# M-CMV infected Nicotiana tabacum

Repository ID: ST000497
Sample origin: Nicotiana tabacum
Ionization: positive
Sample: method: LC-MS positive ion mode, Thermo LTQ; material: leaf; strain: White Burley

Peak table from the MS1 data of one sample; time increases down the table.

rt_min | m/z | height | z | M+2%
5.63 | 372.3 | 9.3e4 | 1 | -
5.65 | 953.8 | 1.9e5 | - | -
5.66 | 954.5 | 1.6e6 | 1 | 16
5.66 | 613.7 | 1.7e5 | 1 | 10
5.66 | 444.4 | 9.9e4 | 1 | -
5.66 | 959.9 | 3.7e6 | 1 | 17
5.67 | 372.3 | 9.8e4 | - | -
5.68 | 536.2 | 2.0e5 | 1 | -
5.68 | 784.8 | 1.2e5 | - | -
5.69 | 412.3 | 2.6e5 | 1 | -
5.69 | 792.4 | 6.7e4 | 1 | -
5.69 | 797.8 | 1.6e5 | 1 | -
5.71 | 785.8 | 7.9e4 | 1 | -
5.72 | 829.8 | 9.6e4 | 1 | -
5.72 | 427.5 | 7.8e4 | 1 | -
5.73 | 256.4 | 4.9e5 | 1 | -
5.73 | 306.2 | 2.1e5 | 1 | 5
5.73 | 278.5 | 1.3e5 | - | -
5.73 | 289.3 | 1.3e5 | 1 | -
5.73 | 951.9 | 1.3e5 | 1 | -
5.73 | 311.4 | 8.4e4 | 1 | -
5.74 | 915.9 | 1.1e5 | 1 | -
5.76 | 887.7 | 2.2e5 | 1 | -
5.76 | 630.5 | 1.9e5 | 1 | 15
5.76 | 304.3 | 7.9e4 | - | -
5.76 | 756.6 | 6.6e4 | - | -
5.76 | 282.4 | 2.7e5 | 1 | 4
5.76 | 783.8 | 1.0e5 | - | -
5.77 | 348.3 | 8.6e6 | 1 | 3
5.77 | 331.3 | 1.5e6 | 1 | -
5.77 | 777.8 | 4.5e5 | 1 | 19
5.77 | 681.6 | 3.6e5 | - | -
5.77 | 772.3 | 3.0e5 | 1 | 14
5.77 | 313.5 | 2.2e5 | 1 | -
5.77 | 909.8 | 1.9e5 | 1 | -
5.77 | 635.7 | 1.1e5 | 1 | -
5.77 | 551.5 | 1.0e5 | 1 | -
5.78 | 353.4 | 6.1e6 | 1 | 3
5.78 | 683.0 | 5.0e6 | 1 | 9
5.78 | 682.3 | 8.0e5 | - | -
